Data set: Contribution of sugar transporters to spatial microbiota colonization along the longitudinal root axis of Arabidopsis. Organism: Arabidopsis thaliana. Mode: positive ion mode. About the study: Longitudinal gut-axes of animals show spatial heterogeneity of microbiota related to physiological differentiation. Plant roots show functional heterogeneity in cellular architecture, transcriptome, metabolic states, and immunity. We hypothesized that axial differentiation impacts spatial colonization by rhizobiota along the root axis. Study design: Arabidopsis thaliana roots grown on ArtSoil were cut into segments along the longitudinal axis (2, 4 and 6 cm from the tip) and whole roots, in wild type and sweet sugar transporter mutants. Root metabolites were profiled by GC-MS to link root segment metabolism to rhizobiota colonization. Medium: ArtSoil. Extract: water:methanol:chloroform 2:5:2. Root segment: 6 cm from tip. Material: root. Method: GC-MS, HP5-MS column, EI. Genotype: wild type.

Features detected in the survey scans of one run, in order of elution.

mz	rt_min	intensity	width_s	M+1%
127.025	5.29	8.7e3	28	-
135.041	5.29	4.3e3	1	-
249.991	5.29	1.9e4	1	-
176.991	5.29	1.1e4	2	-
285.050	5.29	9.0e3	1	16
193.986	5.29	7.1e3	1	-
115.006	5.29	5.2e3	2	-
133.516	5.29	5.1e3	1	-
250.998	5.29	2.2e4	1	21
131.040	5.29	1.4e4	5	-
189.023	5.29	1.3e4	2	-
175.043	5.29	1.2e4	1	-
124.999	5.29	1.1e4	1	-
178.996	5.29	8.4e3	1	18
234.975	5.29	7.6e3	1	-
118.999	5.29	6.7e3	1	-
203.005	5.29	6.5e3	1	21
119.036	5.29	6.3e3	6	-
126.017	5.29	6.2e3	15	-
162.972	5.29	6.0e3	1	-
102.968	5.29	5.8e3	1	-
299.064	5.29	4.8e3	1	-
194.984	5.29	4.7e3	2	-
164.980	5.29	4.2e3	1	-
103.002	5.29	3.2e3	1	-
146.940	5.29	3.1e3	2	17
262.118	5.30	7.9e3	2	-
117.021	5.30	4.0e3	1	-
174.047	5.30	2.8e3	1	-
160.045	5.32	9.1e3	1	-
73.125	5.36	4.4e3	8	-
132.084	5.36	1.1e4	1	-
133.041	5.36	2.8e3	2	-
144.084	5.37	3.7e3	8	17
159.109	5.38	3.2e3	6	-
131.042	5.41	8.9e3	4	-
117.073	5.43	5.7e3	1	-
69.070	5.44	1.3e4	2	-
84.094	5.44	5.9e3	1	-
83.086	5.44	3.8e3	2	-
83.007	5.46	1.9e4	1	-
131.062	5.46	1.6e4	1	-
85.023	5.46	8.0e3	1	-
84.027	5.46	6.0e3	1	-
98.029	5.46	4.7e3	1	-
207.034	5.47	1.1e4	2	-
147.175	5.49	4.1e3	13	-
116.054	5.50	1.3e4	1	-
144.049	5.50	1.1e4	1	12
100.058	5.50	5.4e3	1	-
88.023	5.50	4.9e3	1	-
129.039	5.50	3.8e3	1	-
265.022	5.52	6.1e3	1	25
248.991	5.52	3.8e3	1	-
191.003	5.52	2.7e3	1	-
67.055	5.54	1.3e4	2	8
82.078	5.54	1.1e4	1	-
83.086	5.54	8.8e3	2	-
88.058	5.54	3.3e3	3	-
61.012	5.56	1.5e4	2	-
69.070	5.56	1.4e4	2	-
84.094	5.56	5.0e3	2	-
131.042	5.56	7.3e3	2	-
160.082	5.57	2.8e3	1	-
119.077	5.57	1.6e4	1	11
105.054	5.57	3.1e3	1	-
154.106	5.66	3.4e3	2	-
155.113	5.66	3.3e3	1	-
102.072	5.71	4.1e3	4	-
131.036	5.73	7.6e3	17	-
150.069	5.74	2.7e3	1	-
160.081	5.75	2.4e4	1	12
86.061	5.75	2.1e4	1	9
142.070	5.75	1.4e4	1	14
75.105	5.75	1.3e4	2	-
89.037	5.75	5.5e3	1	-
116.055	5.75	4.5e3	1	-
174.097	5.75	3.6e3	1	-
117.058	5.75	3.2e3	1	-
100.059	5.75	3.2e3	2	-
131.088	5.75	2.1e4	1	-
237.098	5.77	2.7e3	1	23
88.058	5.81	9.4e3	1	-
160.104	5.81	5.7e3	1	13
89.044	5.81	4.0e3	1	-
167.076	5.83	1.7e4	1	-
122.007	5.83	1.3e4	1	-
136.026	5.83	6.3e3	1	-
97.047	5.83	4.0e3	1	-
168.076	5.83	3.2e3	1	21
137.029	5.83	3.2e3	1	-
95.032	5.83	2.7e3	2	-
83.032	5.83	3.7e3	1	-
191.004	5.85	1.4e4	1	-
225.045	5.85	1.1e4	1	25
131.039	5.85	8.5e3	2	-
279.075	5.85	7.7e3	1	29
247.011	5.85	5.1e3	1	-
210.030	5.85	5.0e3	1	-
193.015	5.85	4.2e3	1	-
263.043	5.85	3.8e3	1	27
189.023	5.85	3.8e3	1	19
192.004	5.85	3.7e3	1	-
154.034	5.87	3.7e3	1	-
131.036	5.90	6.2e3	3	-
131.040	5.93	6.0e3	3	-
83.050	5.94	5.1e3	1	12
131.066	5.97	2.9e3	1	-
174.060	5.98	1.3e4	1	15
74.019	5.98	4.4e3	2	-
89.043	5.98	4.0e3	1	-
72.054	5.99	7.0e3	1	-
71.086	6.02	6.6e3	2	10
151.058	6.02	4.7e3	1	-
85.102	6.02	3.2e3	1	14
115.005	6.05	3.0e3	2	-
279.075	6.05	1.6e4	1	-
210.030	6.05	1.2e4	1	-
263.043	6.05	8.6e3	1	30
133.017	6.05	8.3e3	1	-
133.047	6.05	5.0e3	1	-
211.025	6.05	4.3e3	1	-
117.022	6.05	4.1e3	1	-
281.071	6.05	3.6e3	1	-
247.012	6.06	1.4e4	1	-
193.013	6.06	9.3e3	1	-
189.024	6.06	8.4e3	1	21
192.004	6.06	7.0e3	1	-
176.990	6.06	5.7e3	1	-
280.075	6.06	5.5e3	1	-
265.055	6.06	4.9e3	1	24
248.012	6.06	3.6e3	2	-
72.040	6.07	2.0e4	2	-
131.068	6.07	1.4e4	2	-
64.013	6.07	1.3e4	1	-
63.007	6.07	1.2e4	2	-
60.026	6.07	1.2e4	2	-
187.092	6.07	1.2e4	1	15
118.050	6.07	7.7e3	1	-
88.059	6.07	5.9e3	1	-
132.067	6.07	5.2e3	1	-
104.016	6.07	4.9e3	1	-
100.023	6.07	3.8e3	2	-
91.036	6.07	3.5e3	1	-
88.021	6.07	3.3e3	1	-
145.044	6.07	2.9e3	1	-
71.087	6.08	2.8e3	2	-
192.093	6.11	2.3e4	1	-
88.036	6.11	1.4e4	1	12
75.105	6.11	1.3e4	2	-
61.012	6.11	1.1e4	3	-
150.056	6.11	9.8e3	2	-
193.092	6.11	9.3e3	1	12
175.063	6.11	9.1e3	1	17
129.040	6.11	8.7e3	1	-
101.043	6.11	8.2e3	1	-
115.007	6.11	6.7e3	2	-
66.522	6.11	6.3e3	1	-
151.045	6.11	6.0e3	1	18
67.019	6.11	5.2e3	2	-
103.005	6.11	5.0e3	2	-
70.023	6.11	3.3e3	2	-
87.027	6.11	3.3e3	1	-
105.020	6.11	2.9e3	2	-
71.033	6.11	2.7e3	1	-
88.536	6.11	2.7e3	2	-
203.059	6.11	5.8e3	1	-
129.074	6.12	1.0e4	1	-
173.101	6.12	6.0e3	2	14
143.053	6.12	4.7e3	2	-
135.048	6.13	4.5e3	1	-
115.059	6.13	2.4e4	1	12
168.065	6.13	8.2e3	1	12
108.026	6.13	6.0e3	1	-
118.051	6.13	5.3e3	1	-
242.084	6.13	3.4e3	1	-
221.086	6.17	5.0e3	1	24
75.106	6.19	1.2e4	1	-
118.046	6.19	3.6e3	1	-
117.038	6.20	2.2e4	1	-
131.051	6.20	1.1e4	1	-
129.038	6.20	5.9e3	2	-
81.071	6.20	3.3e3	1	-
132.060	6.20	3.1e3	2	-
177.078	6.26	1.2e4	1	-
131.038	6.26	8.1e3	4	-
205.073	6.26	6.3e3	1	19
161.083	6.26	4.1e3	1	17
150.055	6.26	2.7e3	2	-
66.022	6.26	1.1e4	2	-
207.035	6.27	2.1e4	1	-
237.049	6.27	8.3e3	1	-
281.106	6.27	7.0e3	1	28
209.024	6.27	5.8e3	1	-
208.035	6.27	4.7e3	1	-
191.004	6.27	2.9e3	1	17
193.013	6.27	6.4e3	2	-
131.067	6.29	2.7e3	2	-
79.124	6.32	4.5e3	1	-
131.036	6.35	5.6e3	5	-
79.123	6.37	4.5e3	2	-
156.086	6.39	3.9e3	1	-
146.070	6.39	3.6e3	1	-
154.034	6.39	3.8e3	1	-
71.062	6.41	9.8e3	1	-
110.023	6.41	8.0e3	2	-
128.083	6.41	7.6e3	1	-
131.039	6.41	6.5e3	8	-
147.176	6.41	4.3e3	18	-
69.041	6.41	3.6e3	2	-
100.087	6.41	2.7e3	2	13
79.123	6.41	4.4e3	130	-
217.077	6.41	4.6e3	1	-
170.027	6.41	4.1e3	1	-
131.036	6.45	5.8e3	3	-
173.101	6.46	1.8e4	1	13
117.074	6.46	1.1e4	1	-
155.090	6.46	1.1e4	1	16
144.098	6.46	6.4e3	1	-
115.058	6.46	6.4e3	1	16
81.070	6.46	4.4e3	1	-
110.030	6.46	3.2e3	1	-
201.133	6.50	4.9e3	1	16
113.097	6.50	9.0e3	2	8
95.087	6.51	4.7e3	1	-
71.086	6.51	6.0e3	1	-
105.035	6.54	1.3e4	2	-
136.051	6.54	3.4e3	2	-
187.154	6.56	4.8e3	1	-
103.057	6.56	3.4e3	2	-
274.056	6.56	3.7e3	1	-
151.999	6.56	3.5e3	1	-
151.043	6.56	1.4e4	1	-
190.109	6.57	3.2e3	2	-
71.086	6.57	2.7e3	1	-
133.040	6.58	2.9e3	2	-
133.045	6.58	3.1e3	2	-
204.090	6.59	1.6e4	1	23
131.038	6.59	9.7e3	4	-
66.022	6.59	7.1e3	3	-
155.017	6.75	1.0e4	1	13
240.034	6.75	8.4e3	2	-
124.114	6.75	7.9e3	2	14
332.081	6.75	5.1e3	1	30
94.067	6.75	3.7e3	2	-
88.021	6.75	3.7e3	1	-
221.087	6.75	3.5e3	1	-
105.020	6.75	3.4e3	2	-
122.099	6.75	2.9e3	1	-
205.057	6.75	2.8e3	1	-
97.090	6.75	1.3e4	1	11
154.125	6.75	1.3e4	1	16
102.075	6.75	1.3e4	2	-
83.086	6.75	1.1e4	1	11
139.137	6.75	1.1e4	2	13
82.067	6.75	8.6e3	1	-
225.061	6.75	7.3e3	1	18
169.148	6.75	6.8e3	1	13
278.109	6.75	5.5e3	1	24
67.055	6.75	4.7e3	2	-
69.070	6.75	4.0e3	2	-
126.093	6.75	4.0e3	2	17
81.070	6.75	4.0e3	2	-
96.085	6.75	3.7e3	1	-
87.069	6.75	3.6e3	1	-
111.105	6.75	3.2e3	2	-
95.083	6.75	3.0e3	1	-
131.039	6.77	5.0e3	5	-
325.117	6.80	1.2e4	1	29
207.035	6.80	7.0e3	2	25
265.023	6.80	7.0e3	1	25
248.992	6.80	4.6e3	1	-
93.069	6.82	2.7e3	2	-
97.090	6.82	1.3e4	1	10
83.086	6.82	1.1e4	2	10
154.124	6.82	1.1e4	2	12
139.137	6.82	9.3e3	2	13
82.068	6.82	7.9e3	2	-
124.113	6.82	7.8e3	2	13
169.149	6.82	5.6e3	2	15
81.070	6.82	4.1e3	2	-
126.093	6.82	3.9e3	1	-
94.067	6.82	3.9e3	1	-
96.085	6.82	3.7e3	2	-
111.106	6.82	3.1e3	1	-
87.069	6.82	2.9e3	2	-
67.055	6.82	4.9e3	2	-
141.116	6.82	3.0e3	1	-
100.040	6.84	4.2e3	2	-
115.063	6.84	3.0e3	2	-
131.088	6.86	7.3e3	2	-
131.039	6.89	6.1e3	5	-
145.070	6.90	3.0e3	1	-
125.043	6.92	5.8e3	1	-
131.037	6.92	4.5e3	1	-
225.061	6.93	4.3e3	1	24
169.034	6.93	3.8e3	1	-
110.023	6.93	6.8e3	2	6
225.063	6.93	4.9e3	1	-
221.087	6.93	3.5e3	1	26
205.055	6.93	3.5e3	1	-
152.055	6.96	1.1e4	1	17
167.078	6.96	3.0e3	2	15
75.105	6.97	5.0e3	3	-
143.088	7.01	3.1e3	1	-
130.059	7.01	2.2e4	1	-
76.029	7.01	2.2e4	2	-
102.033	7.01	2.2e4	1	-
103.004	7.01	1.8e4	1	-
88.029	7.01	1.7e4	2	-
70.022	7.01	1.4e4	1	-
118.030	7.01	1.4e4	1	-
104.051	7.01	1.4e4	1	-
164.079	7.01	1.3e4	1	-
175.051	7.01	1.2e4	1	-
116.018	7.01	9.9e3	1	-
113.026	7.01	8.7e3	1	-
158.012	7.01	7.8e3	1	19
136.046	7.01	7.0e3	1	-
143.995	7.01	6.4e3	1	-
86.974	7.01	5.8e3	1	-
99.017	7.01	5.2e3	1	-
121.029	7.01	4.1e3	1	-
144.067	7.01	3.9e3	1	-
63.002	7.01	3.7e3	1	-
104.005	7.01	3.7e3	1	-
114.025	7.01	3.2e3	2	-
113.948	7.01	2.7e3	1	-
66.022	7.02	2.4e4	1	-
60.032	7.02	2.3e4	1	-
117.052	7.02	2.2e4	1	-
105.025	7.02	1.3e4	1	-
188.058	7.02	1.3e4	1	-
71.032	7.02	9.9e3	1	-
176.043	7.02	5.6e3	2	-
87.005	7.02	4.6e3	2	-
66.522	7.02	4.3e3	1	-
189.069	7.02	3.7e3	2	-
129.979	7.02	3.7e3	1	-
147.442	7.02	3.4e3	1	-
147.414	7.02	3.0e3	1	-
148.176	7.02	2.3e4	1	-
236.244	7.02	3.4e3	2	-
177.077	7.03	4.2e3	1	-
219.090	7.03	3.5e3	1	-
250.974	7.03	2.0e4	1	22
339.042	7.03	1.8e4	1	33
248.992	7.03	1.5e4	1	-
323.011	7.03	1.4e4	1	31
269.998	7.03	1.3e4	1	-
153.994	7.03	1.1e4	2	34
191.004	7.03	9.8e3	2	23
192.989	7.03	8.2e3	1	-
359.070	7.03	7.0e3	1	25
325.019	7.03	6.5e3	1	31
252.980	7.03	6.4e3	2	22
285.013	7.03	6.1e3	1	-
236.958	7.03	5.3e3	1	-
251.972	7.03	5.3e3	2	-
265.021	7.03	4.7e3	1	-
270.993	7.03	4.5e3	2	22
281.054	7.03	3.9e3	2	-
249.992	7.03	3.8e3	1	-
176.988	7.03	2.9e3	1	-
308.989	7.03	2.7e3	1	30
81.035	7.04	3.2e3	1	-
154.993	7.04	2.9e3	1	-
155.054	7.04	1.3e4	1	-
207.034	7.05	8.3e3	2	-
113.085	7.05	5.7e3	2	9
117.049	7.05	6.6e3	2	-
157.093	7.05	3.2e3	2	-
142.070	7.05	2.4e4	2	11
131.085	7.05	3.1e3	1	-
262.149	7.07	3.8e3	1	-
71.050	7.09	8.5e3	1	-
101.043	7.09	5.6e3	1	-
111.068	7.09	3.9e3	2	-
82.067	7.09	2.7e3	2	-
129.073	7.09	3.0e3	2	-
117.070	7.12	3.5e3	1	-
137.061	7.14	3.7e3	2	-
86.097	7.15	1.5e4	1	7
152.054	7.15	6.0e3	2	16
91.055	7.15	2.7e3	2	-
355.073	7.16	2.0e4	1	35
267.002	7.16	1.6e4	1	25
85.041	7.19	4.2e3	6	-
117.072	7.22	4.5e3	1	-
191.095	7.22	4.2e3	2	-
157.070	7.24	9.1e3	1	15
131.042	7.27	5.1e3	3	-
187.117	7.27	9.9e3	1	15
117.038	7.27	9.3e3	1	-
355.073	7.30	6.4e3	1	36
267.002	7.30	6.3e3	1	26
106.066	7.35	1.2e4	1	14
149.062	7.35	1.2e4	1	-
195.109	7.35	8.5e3	1	16
178.069	7.35	6.2e3	2	-
